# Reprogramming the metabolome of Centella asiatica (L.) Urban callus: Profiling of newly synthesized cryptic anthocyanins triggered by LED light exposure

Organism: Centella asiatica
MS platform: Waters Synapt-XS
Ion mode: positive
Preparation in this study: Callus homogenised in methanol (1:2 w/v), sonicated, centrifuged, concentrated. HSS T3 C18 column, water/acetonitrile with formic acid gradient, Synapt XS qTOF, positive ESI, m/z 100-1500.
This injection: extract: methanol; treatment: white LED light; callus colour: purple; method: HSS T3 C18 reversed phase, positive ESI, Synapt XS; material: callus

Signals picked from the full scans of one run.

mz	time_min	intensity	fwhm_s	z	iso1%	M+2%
566.407	15.64	2.5e2	3	-	-	-
535.365	15.64	2.4e2	2	-	-	-
521.858	15.65	3.0e2	1	-	-	-
1024.701	15.65	2.9e2	3	1	58	-
534.878	15.65	2.2e2	2	-	-	-
526.822	15.65	4.6e2	2	-	-	-
521.368	15.66	6.0e2	3	2	73	-
1029.638	15.66	2.2e2	3	1	71	-
733.552	15.66	2.2e2	2	-	-	-
980.686	15.66	4.3e2	3	-	-	-
980.651	15.66	3.2e2	2	1	71	31
504.800	15.66	3.0e2	3	-	-	-
985.630	15.66	3.0e2	3	1	89	-
504.345	15.66	2.8e2	2	-	-	-
986.617	15.66	2.4e2	2	-	-	-
480.312	15.66	2.2e2	2	-	-	-
980.667	15.66	4.5e2	2	1	56	24
941.599	15.66	3.7e2	3	1	64	-
504.820	15.66	3.5e2	2	-	-	-
936.612	15.66	2.7e2	2	-	-	-
281.269	15.66	2.5e2	3	-	-	-
1029.673	15.66	2.2e2	3	-	-	-
941.566	15.67	3.1e2	2	1	45	-
892.610	15.67	4.0e2	3	1	52	19
985.604	15.67	3.6e2	2	-	-	-
936.646	15.67	3.4e2	2	1	63	24
482.291	15.67	2.7e2	3	2	50	-
524.339	15.67	4.1e2	1	-	-	-
242.303	15.67	4.0e2	5	-	-	-
897.568	15.67	3.7e2	3	1	77	-
313.250	15.67	2.5e2	3	-	-	-
854.524	15.67	2.3e2	2	-	-	-
848.591	15.68	4.2e2	2	1	53	13
805.554	15.68	2.7e2	1	-	-	-
853.535	15.68	4.4e2	3	-	-	-
805.537	15.68	2.6e2	2	1	33	-
804.560	15.69	6.0e2	3	1	36	14
765.497	15.69	4.1e2	1	-	-	-
848.571	15.69	4.0e2	2	1	54	15
853.513	15.69	3.0e2	2	-	-	-
